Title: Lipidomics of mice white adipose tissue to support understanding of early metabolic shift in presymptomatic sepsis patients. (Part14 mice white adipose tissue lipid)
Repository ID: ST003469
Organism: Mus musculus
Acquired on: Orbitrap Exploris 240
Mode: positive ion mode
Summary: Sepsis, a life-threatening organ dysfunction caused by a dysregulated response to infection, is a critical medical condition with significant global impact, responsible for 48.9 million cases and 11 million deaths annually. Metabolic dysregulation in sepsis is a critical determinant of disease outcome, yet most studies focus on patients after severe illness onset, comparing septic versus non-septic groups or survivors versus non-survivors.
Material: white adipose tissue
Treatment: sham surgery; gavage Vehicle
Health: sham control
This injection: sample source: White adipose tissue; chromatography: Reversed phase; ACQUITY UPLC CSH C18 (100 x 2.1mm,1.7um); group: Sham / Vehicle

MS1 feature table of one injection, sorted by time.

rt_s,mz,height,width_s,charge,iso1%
948,859.753,2.6e5,5,-,-
948,988.833,2.2e5,3,-,-
949,976.832,1.3e6,4,1,70
949,946.785,1.2e6,5,1,67
949,941.700,1.1e6,5,1,68
949,962.818,8.1e5,5,1,82
949,998.839,2.5e5,3,1,68
950,637.017,5.5e5,3,2,68
951,943.700,5.6e5,9,1,87
951,934.672,3.3e5,3,-,-
952,885.768,5.8e5,7,-,-
952,884.768,5.7e5,7,-,-
952,1333.418,4.0e5,3,-,-
952,935.673,3.4e5,5,-,-
953,1278.353,1.5e6,3,1,62
953,1276.353,7.3e5,3,1,122
953,1335.417,3.9e5,3,-,-
953,536.165,3.1e5,5,-,-
953,989.282,3.0e6,3,2,189
953,960.687,6.6e5,6,1,72
953,754.691,3.8e5,8,-,-
954,752.749,5.5e5,5,-,-
954,599.503,5.3e5,5,-,-
954,959.684,5.2e5,5,-,-
954,227.450,4.2e5,7,-,-
954,463.130,3.3e5,8,-,-
954,528.410,2.7e5,11,-,-
955,980.867,1.9e6,5,1,62
955,966.850,1.8e6,5,1,83
955,937.796,1.2e6,5,-,-
955,969.716,1.2e6,5,1,49
955,911.786,1.1e6,6,-,-
955,986.699,7.1e5,4,-,-
955,1176.822,5.2e5,3,-,-
955,224.196,4.8e5,4,-,-
955,533.280,3.2e5,7,-,-
955,703.214,3.2e5,114,-,-
955,242.121,3.0e5,10,-,-
955,203.086,1.3e6,6,-,-
955,910.786,9.2e5,5,-,-
955,780.709,5.4e5,5,-,-
955,424.363,3.4e5,7,-,-
956,683.600,2.0e6,5,1,45
956,1379.457,1.2e6,3,1,86
956,1378.454,6.9e5,3,-,-
956,1435.522,4.3e5,3,-,-
957,946.786,3.1e6,5,1,72
957,921.773,2.1e6,4,-,-
957,806.723,9.2e5,6,1,60
957,977.834,5.9e5,4,-,-
957,862.781,5.0e5,5,-,-
957,742.675,2.3e6,9,1,48
957,989.845,9.5e5,3,1,60
957,1002.849,8.0e5,3,1,65
957,925.727,6.9e5,5,1,63
957,495.428,4.9e5,3,2,58
957,963.817,3.6e5,3,-,-
957,739.548,3.0e5,3,-,-
958,832.738,2.6e6,5,1,63
958,728.659,1.5e6,9,1,50
958,964.833,9.6e5,5,1,84
958,951.742,8.6e5,3,1,46
958,941.700,5.2e5,3,1,50
958,967.715,5.1e5,3,1,62
958,988.832,4.4e5,3,-,-
958,974.817,3.1e5,3,-,-
958,473.377,2.3e5,11,-,-
959,927.741,2.0e6,5,1,64
959,978.848,1.9e6,4,1,70
959,943.715,1.4e6,5,1,62
959,837.694,9.7e5,4,1,63
959,721.553,8.1e5,8,1,49
959,889.805,7.3e5,4,1,30
959,951.816,5.4e5,5,-,-
959,853.669,4.7e5,5,1,49
959,875.790,2.7e5,4,-,-
959,863.269,2.5e5,3,2,85
961,915.820,1.2e6,5,1,33
961,863.710,2.2e6,5,1,63
961,1026.293,1.6e6,4,-,-
961,879.684,1.3e6,5,1,69
962,889.726,1.9e6,5,1,69
962,905.698,1.3e6,5,1,66
962,941.836,1.2e6,5,1,31
962,707.588,5.4e5,8,1,24
962,226.951,2.8e5,11,-,-
962,1212.828,2.3e5,3,2,127
964,1352.372,8.0e5,4,1,74
964,1350.372,5.0e5,3,1,119
964,969.730,4.1e5,5,1,73
964,990.848,2.4e5,5,-,-
965,943.716,1.5e6,4,1,68
965,953.758,5.1e5,5,1,81
965,1004.864,5.1e5,4,1,73
965,815.652,4.6e5,3,1,59
965,794.723,2.6e6,5,1,60
965,927.741,2.3e6,3,1,69
965,978.848,1.9e6,4,1,70
965,850.783,1.4e6,4,1,58
965,799.678,1.1e6,4,1,50
965,964.833,9.5e5,4,1,70
965,950.814,9.4e5,5,1,55
965,910.786,5.4e5,5,1,69
965,836.770,4.5e5,4,1,64
966,841.668,2.0e6,5,1,61
966,768.708,8.3e5,7,1,51
966,824.769,4.8e5,7,1,63
967,1452.475,4.9e5,3,1,121
967,295.957,3.7e5,12,-,-
967,777.233,2.2e5,9,-,-
967,496.421,2.5e5,19,-,-
967,910.668,2.5e5,3,-,-
967,558.421,2.2e5,11,-,-
968,1063.302,1.5e6,3,2,199
968,974.817,7.1e5,3,-,-
968,887.784,7.0e5,5,-,-
968,900.279,6.6e5,3,-,-
968,512.416,3.8e5,13,-,-
969,935.681,4.9e5,3,1,92
970,873.885,1.9e6,5,-,-
970,873.862,1.4e6,3,-,-
970,882.759,5.0e5,5,-,-
970,664.457,4.7e5,10,-,-
970,913.798,1.6e6,5,-,-
970,601.520,1.2e6,3,-,-
970,227.449,7.7e5,5,-,-
970,218.195,6.6e5,5,-,-
970,297.082,4.6e5,7,-,-
970,720.535,3.6e5,9,-,-
971,968.864,2.9e6,5,1,53
971,203.086,2.5e6,5,-,-
971,982.880,2.5e6,5,1,77
971,939.813,1.4e6,5,-,-
971,912.798,1.3e6,5,-,-
971,224.700,9.8e5,4,-,-
971,224.950,6.5e5,3,-,-
972,971.730,1.1e6,5,1,63
972,965.716,8.9e5,3,-,-
972,681.484,4.8e5,7,-,-
972,948.800,1.4e6,5,-,-
972,949.805,1.3e6,7,-,-
973,782.722,8.4e5,7,1,49
974,952.833,1.1e6,4,1,64
974,978.848,5.1e5,3,1,89
974,616.463,2.6e5,11,-,-
974,901.729,2.2e5,3,-,-
974,980.863,2.8e6,4,1,65
974,966.848,1.3e6,4,1,80
974,1426.391,7.8e5,3,-,-
974,808.739,6.6e5,5,1,54
974,927.743,5.4e5,3,-,-
974,1428.390,3.9e5,2,-,-
974,964.832,3.5e5,3,-,-
975,929.757,2.1e6,4,1,72
975,945.728,1.4e6,5,1,58
975,876.801,5.2e5,5,-,-
975,226.952,2.8e5,13,-,-
975,1288.348,2.3e5,4,1,71
976,1100.312,9.5e5,4,2,212
976,813.694,2.3e5,5,-,-
977,834.755,2.3e6,7,-,-
977,836.762,4.7e5,6,-,-
977,936.789,4.1e5,3,2,153
977,890.816,1.2e6,6,1,54
977,839.710,1.1e6,5,1,64
977,855.684,5.6e5,5,1,53
977,877.805,3.2e5,6,-,-
978,865.726,2.7e6,5,1,63
978,917.836,1.9e6,5,1,33
978,881.700,1.5e6,4,1,60
978,705.583,2.7e5,9,1,57
979,943.852,1.7e6,5,1,39
979,891.741,2.4e6,5,1,64
979,907.715,1.4e6,5,1,56
979,951.820,5.2e5,7,-,-
979,288.922,4.2e5,13,-,-
979,955.773,3.3e5,6,1,76
979,371.241,2.5e5,11,-,-
980,1006.879,3.5e5,5,1,61
980,721.580,3.4e5,11,-,-
980,971.747,2.8e5,5,1,66
980,912.801,1.7e6,5,1,69
980,968.864,9.6e5,4,1,67
980,917.757,8.2e5,4,1,63
980,933.730,4.9e5,3,1,72
982,902.745,3.0e5,3,-,-
982,843.814,2.9e5,3,-,-
982,776.233,2.4e5,10,-,-
983,884.854,1.4e6,5,-,-
983,833.748,9.1e5,3,-,-
983,870.834,7.7e5,4,-,-
983,1137.321,6.7e5,3,2,214
983,899.874,5.4e5,4,-,-
983,801.694,3.6e5,4,1,68
983,295.956,3.1e5,11,-,-
983,759.231,2.2e5,4,3,76
983,484.384,2.2e5,11,-,-
984,827.710,2.0e6,4,1,67
984,864.802,1.6e6,3,1,69
984,855.813,1.1e6,5,-,-
984,856.819,9.9e5,4,-,-
984,974.298,7.9e5,3,2,93
984,843.684,7.2e5,4,-,-
984,913.893,5.1e5,3,1,58
984,701.525,2.6e5,2,-,-
984,838.786,4.3e5,3,-,-
985,796.739,2.9e6,5,1,57
985,852.796,1.2e6,5,1,50
985,361.366,5.2e5,11,-,-
986,203.086,1.9e6,5,-,-
986,300.145,7.3e5,60,-,-
986,528.411,3.6e5,9,-,-
986,985.898,1.1e6,5,-,-
986,971.883,9.8e5,5,-,-
986,601.520,9.0e5,3,-,-
986,931.915,6.6e5,3,-,-
986,218.699,6.3e5,5,-,-
986,700.596,6.2e5,9,-,-
986,701.633,5.5e5,5,-,-
986,227.448,4.5e5,4,-,-
986,526.431,4.2e5,289,-,-
986,577.518,4.2e5,3,-,-
987,923.735,2.4e6,6,1,31
987,915.817,1.2e6,5,-,-
987,964.718,8.8e5,6,1,61
987,575.503,8.8e5,3,-,-
987,225.203,6.4e5,4,-,-
987,227.452,5.7e5,5,-,-
987,223.064,4.6e5,30,-,-
987,225.454,4.1e5,3,-,-
987,225.197,4.0e5,4,-,-
988,973.744,8.7e5,5,1,79
988,990.732,3.6e5,5,-,-
988,970.877,1.7e6,5,-,-
988,941.828,8.5e5,7,-,-
989,968.864,2.1e6,4,1,67
989,954.848,1.2e6,6,1,70
989,1174.331,4.7e5,2,2,226
989,628.195,3.8e5,28,-,-
990,931.774,2.3e6,4,1,76
990,947.746,1.4e6,3,1,73
990,810.755,8.7e5,11,-,-
990,512.416,2.9e5,272,-,-
990,953.835,2.7e5,6,-,-
990,782.083,2.3e5,2,-,-
993,836.770,8.4e5,5,1,62
993,866.818,4.6e5,8,1,60
993,893.835,3.2e5,5,-,-
994,862.786,2.0e6,5,1,62
994,867.741,1.0e6,5,1,63
994,883.715,5.0e5,5,1,64
994,841.726,4.4e5,5,1,56
994,811.758,4.2e5,7,-,-
994,815.710,3.4e5,7,1,67
994,920.855,2.8e5,5,-,-
995,888.802,2.8e6,6,1,63
995,893.757,1.5e6,6,1,58
995,909.731,8.6e5,5,1,57
995,1211.840,6.8e5,3,2,160
995,935.746,4.9e5,5,1,60
995,1211.340,2.8e5,3,-,-
996,914.816,1.6e6,5,1,63
996,919.773,7.6e5,5,1,67
996,970.880,7.2e5,5,1,74
996,705.583,2.4e5,11,-,-
1000,1248.849,4.2e5,3,2,155
1001,848.516,3.4e5,15,-,-
1001,468.390,3.1e5,48,-,-
1001,966.733,2.8e5,5,-,-
1001,992.743,2.6e5,8,-,-
1002,871.715,1.7e6,5,1,50
1002,917.829,5.7e5,5,-,-
1002,975.761,3.1e5,5,1,58
1002,845.700,2.4e5,7,1,57
1002,750.557,2.2e5,7,-,-
1002,824.770,3.2e6,4,1,57
1002,880.831,1.5e6,5,1,47
1002,829.725,7.4e5,5,1,61
1002,866.818,5.6e5,5,1,58
1003,202.078,2.3e6,4,1,8
1003,956.863,9.9e5,5,1,73
1003,203.086,3.8e5,4,-,-
1003,758.668,2.4e5,6,-,-
1003,704.517,2.4e5,5,-,-
1003,440.358,2.3e5,41,-,-
1004,933.789,2.2e6,5,1,75
1004,970.881,1.6e6,5,1,67
1004,949.762,1.2e6,5,1,71
1004,943.843,3.8e5,7,-,-
1004,774.571,2.6e5,5,-,-
1004,708.512,2.2e5,33,-,-
1004,954.848,5.1e5,5,1,65
1004,1086.824,2.7e5,3,-,-
1004,240.096,2.2e5,61,-,-
1010,895.772,4.1e5,5,1,53
1010,921.788,3.3e5,5,1,52
1011,947.883,4.1e5,5,1,39
1012,916.830,8.6e5,5,1,67
1012,890.816,7.5e5,6,1,67
1012,972.895,5.9e5,4,1,65
1012,838.786,4.8e5,9,1,68
1012,864.800,3.7e5,7,1,62
1012,895.852,3.1e5,5,1,32
1012,288.922,4.8e5,102,-,-
1012,860.806,2.7e5,5,1,68
1013,1332.316,1.2e6,3,-,-
1013,680.634,8.8e5,4,1,53
1013,1354.251,7.3e5,5,1,98
1013,1026.996,6.1e5,3,1,74
1013,1316.295,5.5e5,3,1,109
1013,1337.260,4.4e5,5,-,-
1013,696.608,3.3e5,5,1,54
1013,548.504,2.7e5,8,1,42
1013,674.672,2.2e5,3,-,-
1014,774.691,2.9e5,201,-,-
1016,900.801,7.8e5,4,1,54
1016,898.785,4.4e5,3,-,-
1016,872.770,3.6e5,4,-,-
1016,928.832,3.3e5,2,-,-
1018,930.849,1.5e6,6,1,65
1018,986.911,8.0e5,5,1,72
1018,935.804,6.6e5,5,1,69
1018,904.833,2.5e6,5,1,62
1018,960.895,1.6e6,5,1,66
1018,909.788,1.4e6,5,1,60
1018,878.817,1.3e6,4,1,69
1018,934.879,9.1e5,4,1,58
1018,883.773,7.0e5,4,1,62
1018,925.762,6.8e5,4,1,64
1018,946.880,5.1e5,5,1,70
1018,951.777,3.7e5,5,1,70
1018,899.745,3.3e5,4,1,58
1018,920.864,3.0e5,5,-,-
1019,852.802,8.8e5,4,1,60
1019,908.864,6.3e5,5,1,64
1019,857.757,4.9e5,4,1,53
1019,956.863,2.7e5,4,1,81
1034,880.833,5.8e5,4,1,59
1034,936.896,4.1e5,4,1,62
1034,885.789,3.4e5,4,1,52
1048,908.864,3.9e5,5,1,58
1048,964.927,2.7e5,5,1,65
1127,488.301,3.5e5,3,-,-
1127,636.556,3.0e5,4,-,-
1143,663.454,1.9e6,3,1,45
1143,636.555,1.8e6,5,-,-
1143,488.301,1.6e6,3,-,-
1143,738.550,1.1e6,3,1,19
1143,680.480,9.6e5,3,1,45
1143,784.583,8.2e5,3,-,-
1143,759.571,8.1e5,3,-,-
1143,810.602,7.1e5,3,1,49
1143,338.342,5.6e5,3,1,30
1143,710.395,5.1e5,3,1,43
1143,722.528,4.8e5,82,-,-
1143,614.484,4.3e5,3,-,-
1143,732.550,4.0e5,3,1,61
1143,723.535,3.9e5,3,1,46
1143,850.252,3.7e5,3,1,65
1143,570.458,3.3e5,272,1,31
1143,776.233,3.2e5,3,-,-
1143,484.384,2.7e5,159,-,-
1143,424.363,2.6e5,20,-,-
1143,752.563,2.6e5,17,1,41
1143,556.442,2.4e5,273,-,-
1143,732.615,2.4e5,3,-,-
1143,924.270,2.3e5,5,1,92
1144,473.377,2.3e5,194,1,33
1183,228.105,8.6e5,178,-,-
1183,1072.304,5.7e5,3,-,-
1183,924.271,4.8e5,3,-,-
1183,926.269,4.2e5,3,-,-
1183,371.240,4.2e5,246,1,21
1183,721.579,4.1e5,259,-,-
1183,850.251,3.5e5,3,-,-
1183,851.252,3.3e5,3,1,70
1183,1188.374,3.2e5,3,-,-
1183,777.233,2.8e5,3,1,67
1183,776.233,2.5e5,3,-,-
1183,685.436,2.5e5,246,-,-
1183,750.557,2.5e5,5,1,53
1183,488.301,2.2e5,4,-,-
1198,488.301,4.9e5,3,-,-
1198,615.493,2.8e5,3,-,-
1259,216.923,3.3e5,184,-,-
1259,304.300,4.5e5,7,1,20
1260,360.363,1.8e6,132,1,33
1260,610.540,2.3e5,5,-,-
1261,226.951,1.3e6,8,1,4
1261,898.786,9.4e5,3,1,64
1261,900.801,8.7e5,3,1,55
1261,874.784,7.9e5,2,-,-
1261,295.957,6.5e5,64,1,6
1261,636.556,5.5e5,3,1,48
1261,919.715,4.9e5,5,-,-
1261,903.742,4.9e5,3,-,-
1261,368.425,3.9e5,5,1,20
1261,921.727,3.2e5,3,-,-
1261,641.511,3.1e5,5,-,-
1261,488.301,2.6e5,3,-,-
